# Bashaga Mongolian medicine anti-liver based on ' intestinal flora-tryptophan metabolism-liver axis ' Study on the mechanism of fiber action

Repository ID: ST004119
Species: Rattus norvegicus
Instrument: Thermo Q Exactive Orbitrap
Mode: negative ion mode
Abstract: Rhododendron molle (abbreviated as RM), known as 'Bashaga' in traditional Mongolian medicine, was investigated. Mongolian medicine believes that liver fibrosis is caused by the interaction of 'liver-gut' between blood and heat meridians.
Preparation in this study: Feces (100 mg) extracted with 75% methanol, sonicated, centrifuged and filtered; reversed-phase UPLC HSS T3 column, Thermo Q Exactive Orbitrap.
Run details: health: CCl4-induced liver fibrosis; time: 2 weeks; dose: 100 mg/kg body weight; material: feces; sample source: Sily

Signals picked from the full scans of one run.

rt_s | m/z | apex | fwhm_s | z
485 | 495.2783 | 8.5e4 | 39 | -
485 | 557.4415 | 5.7e4 | 7 | -
488 | 561.3271 | 3.4e5 | 9 | -
488 | 576.3328 | 2.9e5 | 9 | 1
488 | 624.3507 | 2.9e5 | 11 | 1
488 | 221.8418 | 9.7e4 | 89 | -
488 | 488.2649 | 8.0e4 | 9 | -
488 | 232.8581 | 7.8e4 | 81 | -
488 | 343.2487 | 7.5e4 | 18 | -
488 | 362.8751 | 7.5e4 | 68 | -
488 | 425.2692 | 5.9e4 | 11 | -
488 | 603.4942 | 5.3e4 | 33 | -
488 | 551.3007 | 4.4e4 | 9 | -
488 | 269.9061 | 3.4e4 | 18 | -
488 | 653.4623 | 3.1e4 | 44 | -
490 | 433.3320 | 4.6e5 | 11 | 1
490 | 501.3216 | 2.2e5 | 9 | 1
490 | 601.2463 | 1.9e5 | 9 | 1
490 | 616.1575 | 1.6e5 | 9 | -
490 | 578.2183 | 1.2e5 | 11 | -
490 | 546.2810 | 8.5e4 | 20 | -
490 | 563.2708 | 7.4e4 | 9 | -
490 | 565.2825 | 6.2e4 | 9 | -
490 | 435.3115 | 5.9e4 | 11 | -
490 | 143.9377 | 4.5e4 | 50 | -
492 | 417.3008 | 4.2e5 | 7 | 1
492 | 405.3006 | 4.1e5 | 11 | -
492 | 240.9016 | 2.1e5 | 89 | -
492 | 205.8389 | 1.9e5 | 83 | -
492 | 207.8360 | 1.7e5 | 92 | -
492 | 257.8188 | 1.6e5 | 89 | -
492 | 725.3953 | 1.2e5 | 11 | -
492 | 489.3219 | 1.2e5 | 13 | 1
492 | 217.8649 | 9.7e4 | 28 | -
492 | 443.3162 | 9.4e4 | 24 | -
492 | 536.2082 | 9.1e4 | 9 | -
492 | 639.3945 | 7.8e4 | 13 | -
492 | 407.2104 | 7.4e4 | 11 | -
492 | 216.0125 | 7.2e4 | 124 | -
492 | 234.8552 | 6.1e4 | 44 | -
492 | 245.9029 | 5.4e4 | 63 | -
492 | 407.2796 | 5.2e4 | 15 | -
492 | 161.8487 | 5.2e4 | 33 | -
492 | 246.8637 | 4.4e4 | 41 | -
492 | 229.9155 | 4.0e4 | 66 | -
492 | 453.2645 | 3.7e4 | 17 | -
492 | 229.8737 | 3.1e4 | 33 | -
492 | 188.8606 | 3.0e4 | 17 | -
494 | 221.1540 | 2.2e5 | 9 | -
494 | 447.3478 | 1.7e5 | 11 | 1
494 | 683.3848 | 1.3e5 | 11 | -
494 | 249.8484 | 8.8e4 | 35 | -
494 | 540.3026 | 8.3e4 | 13 | -
494 | 157.8618 | 7.5e4 | 31 | -
494 | 225.8967 | 6.8e4 | 31 | -
494 | 353.2695 | 6.5e4 | 9 | -
494 | 494.3565 | 4.7e4 | 31 | -
494 | 477.3051 | 4.3e4 | 33 | -
496 | 461.3270 | 3.2e5 | 11 | 1
496 | 451.3430 | 2.7e5 | 9 | 1
496 | 335.2589 | 2.7e5 | 9 | -
496 | 519.1354 | 8.7e4 | 20 | -
496 | 540.3537 | 8.3e4 | 17 | 1
496 | 485.2894 | 6.8e4 | 11 | -
496 | 582.1959 | 6.2e4 | 7 | -
496 | 159.8857 | 5.4e4 | 89 | -
496 | 197.9055 | 4.5e4 | 50 | -
496 | 473.1298 | 4.4e4 | 15 | -
496 | 624.4549 | 4.1e4 | 61 | -
496 | 217.8772 | 3.5e4 | 70 | -
496 | 355.8494 | 3.2e4 | 28 | -
498 | 243.1961 | 3.1e5 | 9 | -
498 | 604.1954 | 1.6e5 | 9 | -
498 | 441.1924 | 1.5e5 | 22 | 1
498 | 489.3584 | 1.5e5 | 22 | 1
498 | 458.1828 | 1.3e5 | 22 | -
498 | 469.2954 | 1.1e5 | 9 | -
498 | 213.8824 | 1.0e5 | 76 | -
498 | 586.5046 | 6.6e4 | 63 | -
498 | 319.2276 | 6.4e4 | 20 | -
498 | 341.2152 | 6.2e4 | 9 | -
498 | 551.3948 | 5.5e4 | 94 | -
498 | 603.4266 | 5.3e4 | 15 | -
498 | 272.2310 | 5.0e4 | 11 | -
498 | 492.1085 | 4.7e4 | 15 | -
501 | 424.1049 | 5.3e5 | 24 | 1
501 | 537.2887 | 5.2e5 | 17 | 1
501 | 698.9097 | 2.9e5 | 48 | 1
501 | 445.3318 | 1.7e5 | 17 | 1
501 | 503.3377 | 1.6e5 | 9 | -
501 | 568.2171 | 1.6e5 | 9 | -
501 | 361.2384 | 1.5e5 | 9 | -
501 | 606.1916 | 1.4e5 | 9 | -
501 | 482.1454 | 1.3e5 | 6 | -
501 | 366.2339 | 1.1e5 | 6 | -
501 | 583.3355 | 1.1e5 | 11 | -
501 | 218.8757 | 1.1e5 | 85 | -
501 | 421.2949 | 1.0e5 | 13 | -
501 | 414.1581 | 1.0e5 | 6 | -
501 | 385.2364 | 9.9e4 | 9 | -
501 | 479.1540 | 9.6e4 | 9 | -
501 | 506.3586 | 9.3e4 | 11 | -
501 | 445.1743 | 7.8e4 | 9 | -
501 | 468.2977 | 7.3e4 | 24 | -
501 | 434.1337 | 6.9e4 | 11 | -
501 | 287.2225 | 6.9e4 | 11 | -
501 | 395.1726 | 6.8e4 | 20 | -
501 | 405.2641 | 5.9e4 | 15 | -
501 | 621.4360 | 4.8e4 | 98 | -
501 | 220.8724 | 3.9e4 | 72 | -
501 | 116.0240 | 3.7e4 | 20 | -
503 | 373.2376 | 3.9e5 | 9 | 1
503 | 493.3009 | 3.7e5 | 11 | 1
503 | 602.1785 | 2.3e5 | 9 | 1
503 | 463.3430 | 2.3e5 | 28 | 1
503 | 561.3268 | 2.2e5 | 9 | -
503 | 366.2103 | 1.4e5 | 9 | -
503 | 425.2305 | 1.3e5 | 13 | -
503 | 655.4781 | 1.3e5 | 41 | 1
503 | 406.3040 | 1.1e5 | 13 | -
503 | 510.2914 | 7.8e4 | 13 | -
503 | 465.3216 | 7.4e4 | 26 | -
503 | 188.9322 | 6.9e4 | 113 | -
503 | 577.0781 | 5.1e4 | 22 | -
503 | 351.1843 | 4.5e4 | 13 | -
503 | 353.8484 | 4.3e4 | 74 | -
503 | 612.2064 | 4.1e4 | 9 | -
503 | 297.7329 | 3.7e4 | 54 | -
503 | 187.9279 | 3.2e4 | 92 | -
503 | 334.8631 | 3.1e4 | 11 | -
503 | 189.9306 | 3.0e4 | 17 | -
505 | 437.3116 | 3.5e5 | 11 | 1
505 | 293.2120 | 3.4e5 | 20 | 1
505 | 207.9178 | 3.3e5 | 109 | -
505 | 576.3325 | 2.2e5 | 15 | -
505 | 247.8920 | 1.8e5 | 72 | -
505 | 455.2412 | 1.6e5 | 13 | 1
505 | 419.2799 | 1.2e5 | 24 | -
505 | 265.2170 | 9.7e4 | 24 | -
505 | 623.4518 | 8.9e4 | 91 | -
505 | 521.3473 | 8.6e4 | 35 | -
505 | 521.3252 | 4.9e4 | 37 | -
505 | 515.3037 | 4.2e4 | 11 | -
505 | 439.1412 | 3.1e4 | 15 | -
505 | 247.8984 | 3.0e4 | 87 | -
505 | 196.9256 | 2.8e4 | 26 | -
507 | 471.3474 | 4.8e5 | 9 | -
507 | 678.4055 | 2.6e5 | 9 | 1
507 | 445.2590 | 7.6e4 | 7 | -
507 | 469.2582 | 6.5e4 | 13 | -
507 | 741.4022 | 5.8e4 | 11 | -
507 | 605.4410 | 2.9e4 | 30 | -
507 | 227.9345 | 2.9e4 | 17 | -
509 | 252.9160 | 4.9e4 | 46 | -
511 | 453.3008 | 4.0e5 | 9 | 1
511 | 331.2309 | 1.9e5 | 7 | 1
511 | 329.2153 | 1.4e5 | 22 | -
511 | 616.1574 | 6.2e4 | 9 | -
511 | 317.2144 | 6.0e4 | 9 | -
511 | 548.3384 | 5.8e4 | 9 | -
511 | 618.1542 | 4.0e4 | 13 | -
514 | 462.2988 | 5.3e5 | 11 | 1
514 | 365.2304 | 4.8e5 | 11 | -
514 | 458.0848 | 3.6e5 | 11 | 1
514 | 380.1656 | 2.7e5 | 11 | 1
514 | 449.1269 | 2.3e5 | 22 | 1
514 | 255.1962 | 2.3e5 | 9 | -
514 | 416.1423 | 2.2e5 | 11 | -
514 | 538.1284 | 1.6e5 | 13 | -
514 | 439.2848 | 1.6e5 | 9 | -
514 | 536.1315 | 1.6e5 | 15 | -
514 | 465.1559 | 1.5e5 | 11 | -
514 | 482.1455 | 1.3e5 | 11 | -
514 | 497.0930 | 1.3e5 | 11 | -
514 | 442.1655 | 1.2e5 | 22 | -
514 | 414.1581 | 1.1e5 | 9 | -
514 | 343.2288 | 9.8e4 | 13 | -
514 | 462.0786 | 9.6e4 | 11 | -
514 | 700.9067 | 9.3e4 | 44 | -
514 | 337.2382 | 8.5e4 | 30 | -
514 | 724.9091 | 6.9e4 | 39 | -
514 | 520.3746 | 6.8e4 | 9 | -
514 | 532.9250 | 6.7e4 | 44 | -
514 | 521.2931 | 6.4e4 | 13 | -
514 | 562.2235 | 6.2e4 | 7 | -
514 | 179.8408 | 5.6e4 | 35 | -
514 | 177.8438 | 5.5e4 | 28 | -
514 | 387.1390 | 5.4e4 | 20 | -
514 | 476.3461 | 4.2e4 | 15 | -
514 | 476.1458 | 4.1e4 | 22 | -
514 | 481.1493 | 4.1e4 | 17 | -
514 | 231.9430 | 4.0e4 | 35 | -
514 | 464.3132 | 3.9e4 | 15 | -
514 | 549.3790 | 3.7e4 | 68 | -
514 | 379.2154 | 3.7e4 | 15 | -
514 | 467.1559 | 3.0e4 | 15 | -
514 | 145.9298 | 3.0e4 | 22 | -
516 | 601.4105 | 3.8e5 | 9 | 1
516 | 473.3269 | 3.7e5 | 11 | 1
516 | 432.1367 | 2.0e5 | 13 | 1
516 | 543.0985 | 1.3e5 | 11 | -
516 | 433.2179 | 1.1e5 | 11 | -
516 | 426.1710 | 1.0e5 | 9 | -
516 | 459.1559 | 9.3e4 | 22 | -
516 | 440.1498 | 9.1e4 | 9 | -
516 | 491.3739 | 7.2e4 | 44 | -
516 | 438.1708 | 6.9e4 | 11 | -
516 | 420.1127 | 6.2e4 | 13 | -
516 | 418.1398 | 6.1e4 | 13 | -
516 | 481.2593 | 5.5e4 | 13 | -
516 | 514.3378 | 5.4e4 | 13 | -
516 | 565.0796 | 5.1e4 | 15 | -
518 | 495.3149 | 1.7e5 | 13 | 1
518 | 483.3113 | 1.6e5 | 7 | -
518 | 461.3635 | 1.4e5 | 22 | 1
518 | 433.2954 | 1.1e5 | 11 | -
518 | 508.3719 | 4.7e4 | 28 | -
518 | 377.2152 | 3.7e4 | 39 | -
518 | 170.8698 | 3.7e4 | 81 | -
520 | 470.3118 | 3.0e5 | 9 | 1
520 | 532.1814 | 1.8e5 | 9 | -
520 | 285.2433 | 1.7e5 | 9 | -
520 | 484.3392 | 1.4e5 | 9 | -
520 | 277.1442 | 9.5e4 | 11 | -
520 | 182.9183 | 8.6e4 | 89 | -
520 | 593.3137 | 5.3e4 | 20 | -
520 | 496.2048 | 5.1e4 | 15 | -
520 | 345.2434 | 4.8e4 | 24 | -
520 | 535.2729 | 4.1e4 | 15 | -
520 | 435.3479 | 3.5e4 | 11 | -
520 | 290.8536 | 3.1e4 | 44 | -
520 | 355.8491 | 3.0e4 | 24 | -
522 | 363.2750 | 3.7e5 | 9 | -
522 | 401.2695 | 1.7e5 | 7 | -
522 | 554.3175 | 1.4e5 | 11 | -
522 | 709.4009 | 8.6e4 | 13 | 1
522 | 497.2933 | 7.2e4 | 52 | -
522 | 419.3168 | 5.4e4 | 17 | -
522 | 721.5242 | 3.0e4 | 15 | -
525 | 475.3273 | 4.9e5 | 9 | 1
525 | 554.3454 | 1.1e5 | 9 | 1
525 | 625.4681 | 1.0e5 | 33 | 1
525 | 553.3740 | 7.7e4 | 9 | -
525 | 472.8331 | 5.3e4 | 33 | -
525 | 243.8942 | 4.8e4 | 26 | -
525 | 119.9062 | 4.0e4 | 31 | -
525 | 295.7360 | 3.4e4 | 17 | -
525 | 521.3843 | 2.9e4 | 15 | -
527 | 568.2173 | 4.1e5 | 9 | 1
527 | 604.1947 | 3.0e5 | 9 | -
527 | 606.1914 | 2.8e5 | 9 | 1
527 | 607.3305 | 2.3e5 | 15 | 1
527 | 564.3327 | 1.9e5 | 13 | 1
527 | 595.2365 | 1.8e5 | 9 | 1
527 | 549.3323 | 1.1e5 | 9 | -
527 | 226.9085 | 9.4e4 | 92 | -
527 | 578.2467 | 8.4e4 | 9 | -
527 | 271.2277 | 7.3e4 | 11 | -
527 | 605.2647 | 7.0e4 | 9 | -
527 | 622.2555 | 6.9e4 | 11 | -
527 | 338.8587 | 6.7e4 | 103 | -
527 | 519.3161 | 5.3e4 | 9 | -
527 | 209.8331 | 5.0e4 | 37 | -
527 | 513.3236 | 4.4e4 | 11 | -
527 | 363.2210 | 4.3e4 | 13 | -
527 | 592.3619 | 4.0e4 | 9 | -
527 | 227.9344 | 3.2e4 | 39 | -
529 | 215.8679 | 1.4e5 | 33 | -
529 | 125.8719 | 1.4e5 | 85 | -
529 | 217.8650 | 1.1e5 | 33 | -
529 | 457.2968 | 1.1e5 | 15 | -
529 | 127.8690 | 1.0e5 | 37 | -
529 | 389.2698 | 9.6e4 | 11 | -
529 | 163.8963 | 7.7e4 | 33 | -
529 | 225.8967 | 7.5e4 | 31 | -
529 | 430.3001 | 6.4e4 | 9 | -
529 | 182.8957 | 4.1e4 | 96 | -
529 | 229.8738 | 4.0e4 | 17 | -
529 | 446.3355 | 3.5e4 | 17 | -
529 | 389.9212 | 3.5e4 | 44 | -
531 | 243.1962 | 5.2e5 | 9 | -
531 | 173.9252 | 1.3e5 | 37 | -
531 | 505.3532 | 1.2e5 | 28 | -
531 | 584.2125 | 1.1e5 | 9 | -
531 | 405.3008 | 1.0e5 | 13 | -
531 | 192.9280 | 1.0e5 | 87 | -
531 | 441.3006 | 5.4e4 | 11 | -
531 | 580.2176 | 4.4e4 | 15 | -
531 | 608.4614 | 3.1e4 | 15 | -
531 | 159.8590 | 3.0e4 | 35 | -
533 | 305.1757 | 7.1e4 | 15 | -
533 | 496.2679 | 6.4e4 | 15 | -
533 | 541.3186 | 4.5e4 | 46 | -
533 | 487.3060 | 4.2e4 | 17 | -
533 | 428.8706 | 2.9e4 | 46 | -
535 | 450.2682 | 5.3e5 | 9 | 1
535 | 477.1944 | 3.7e5 | 9 | -
535 | 525.3198 | 2.9e5 | 9 | 1
535 | 502.1342 | 2.4e5 | 9 | -
535 | 470.3121 | 2.2e5 | 9 | -
535 | 445.2569 | 1.9e5 | 9 | -
535 | 462.2471 | 1.8e5 | 9 | -
535 | 440.2649 | 1.8e5 | 9 | -
535 | 504.1314 | 1.3e5 | 9 | -
535 | 146.9223 | 1.3e5 | 116 | -
535 | 532.1811 | 1.1e5 | 9 | -
535 | 524.3073 | 9.1e4 | 9 | -
535 | 443.2929 | 8.3e4 | 9 | -
535 | 467.2399 | 4.7e4 | 9 | -
535 | 116.9314 | 4.3e4 | 68 | -
535 | 479.2830 | 3.8e4 | 9 | -
535 | 557.2734 | 3.6e4 | 22 | -
535 | 496.1684 | 3.0e4 | 9 | -
538 | 343.2307 | 7.8e4 | 17 | -
538 | 667.4205 | 7.3e4 | 26 | 1
538 | 535.3086 | 3.1e4 | 22 | -
540 | 339.2537 | 4.5e5 | 9 | 1
540 | 471.3476 | 4.3e5 | 11 | 1
540 | 431.3164 | 3.9e5 | 9 | 1
540 | 433.2956 | 3.3e5 | 9 | -
540 | 554.3176 | 2.0e5 | 11 | -
540 | 450.2985 | 1.1e5 | 11 | -
540 | 491.3225 | 7.9e4 | 9 | -
540 | 486.1391 | 6.5e4 | 13 | -
540 | 387.2541 | 5.8e4 | 9 | -
540 | 513.2518 | 5.7e4 | 13 | -
540 | 407.2804 | 5.2e4 | 13 | -
542 | 432.2786 | 4.7e5 | 9 | -
542 | 299.0954 | 4.1e5 | 7 | -
542 | 328.0982 | 3.9e5 | 9 | -
542 | 739.4110 | 2.4e5 | 9 | -
542 | 148.9176 | 6.1e4 | 89 | -
542 | 343.2484 | 6.1e4 | 9 | -
542 | 616.1921 | 4.4e4 | 13 | -
542 | 328.9037 | 3.1e4 | 28 | -
544 | 257.2120 | 3.7e5 | 9 | 1
544 | 455.2414 | 2.6e5 | 15 | 1
544 | 833.4162 | 1.1e5 | 9 | -
544 | 404.2800 | 8.0e4 | 15 | -
544 | 242.8871 | 7.7e4 | 13 | -
544 | 275.9057 | 5.9e4 | 89 | -
544 | 228.9041 | 5.2e4 | 65 | -
544 | 189.8503 | 3.8e4 | 17 | -
544 | 343.8931 | 3.7e4 | 65 | -
544 | 365.2362 | 3.6e4 | 11 | -
544 | 227.8939 | 3.5e4 | 28 | -
544 | 316.7784 | 3.1e4 | 35 | -
544 | 431.2799 | 3.1e4 | 9 | -
544 | 180.8391 | 3.0e4 | 26 | -
544 | 420.8412 | 3.0e4 | 9 | -
544 | 363.9099 | 3.0e4 | 26 | -
546 | 580.3333 | 2.2e5 | 9 | -
546 | 395.1526 | 9.9e4 | 9 | -
546 | 424.1554 | 9.7e4 | 13 | -
546 | 496.3751 | 9.4e4 | 6 | -
546 | 469.3318 | 7.3e4 | 9 | -
546 | 414.1269 | 5.3e4 | 11 | -
546 | 435.3113 | 3.1e4 | 46 | -
546 | 211.9138 | 2.9e4 | 33 | -
549 | 477.3582 | 4.3e5 | 11 | 1
549 | 507.3169 | 3.7e5 | 9 | -
549 | 426.1206 | 3.6e5 | 7 | -
549 | 463.3792 | 3.4e5 | 20 | 1
549 | 271.2278 | 3.3e5 | 9 | -
549 | 430.2991 | 1.9e5 | 9 | 1
549 | 434.1524 | 1.5e5 | 9 | -
549 | 588.2437 | 4.4e4 | 20 | -
549 | 410.2523 | 4.1e4 | 15 | -
549 | 762.5325 | 2.9e4 | 50 | -
551 | 399.2860 | 1.7e5 | 11 | -
551 | 582.3826 | 1.4e5 | 9 | -
551 | 353.2154 | 1.2e5 | 13 | -
551 | 353.2808 | 1.0e5 | 9 | -
551 | 761.4677 | 9.1e4 | 9 | -
551 | 347.2588 | 8.2e4 | 15 | -
551 | 298.2386 | 6.5e4 | 22 | -
551 | 526.3746 | 5.8e4 | 22 | -
551 | 116.9315 | 4.6e4 | 15 | -
551 | 442.1897 | 3.5e4 | 13 | -
551 | 332.2347 | 3.1e4 | 22 | -
553 | 536.1316 | 4.4e5 | 9 | -
553 | 560.1923 | 4.2e5 | 9 | -
553 | 538.1283 | 3.4e5 | 9 | 1
553 | 545.3322 | 3.0e5 | 7 | -
553 | 504.2184 | 2.3e5 | 9 | 1
553 | 494.1894 | 2.2e5 | 9 | -
553 | 416.2765 | 1.6e5 | 13 | -
553 | 717.4426 | 1.5e5 | 11 | 1
553 | 601.4103 | 1.4e5 | 9 | -
553 | 557.2010 | 1.0e5 | 9 | -
553 | 621.1449 | 5.6e4 | 9 | -
553 | 509.3840 | 4.0e4 | 19 | -
553 | 176.0343 | 3.8e4 | 33 | -
553 | 546.1610 | 3.5e4 | 9 | -
555 | 629.3893 | 4.2e5 | 9 | 1
555 | 459.3117 | 3.6e5 | 9 | -
555 | 459.3479 | 3.6e5 | 11 | 1
555 | 295.2277 | 3.4e5 | 13 | -
555 | 673.4160 | 3.0e5 | 11 | 1
555 | 525.3199 | 2.0e5 | 11 | -
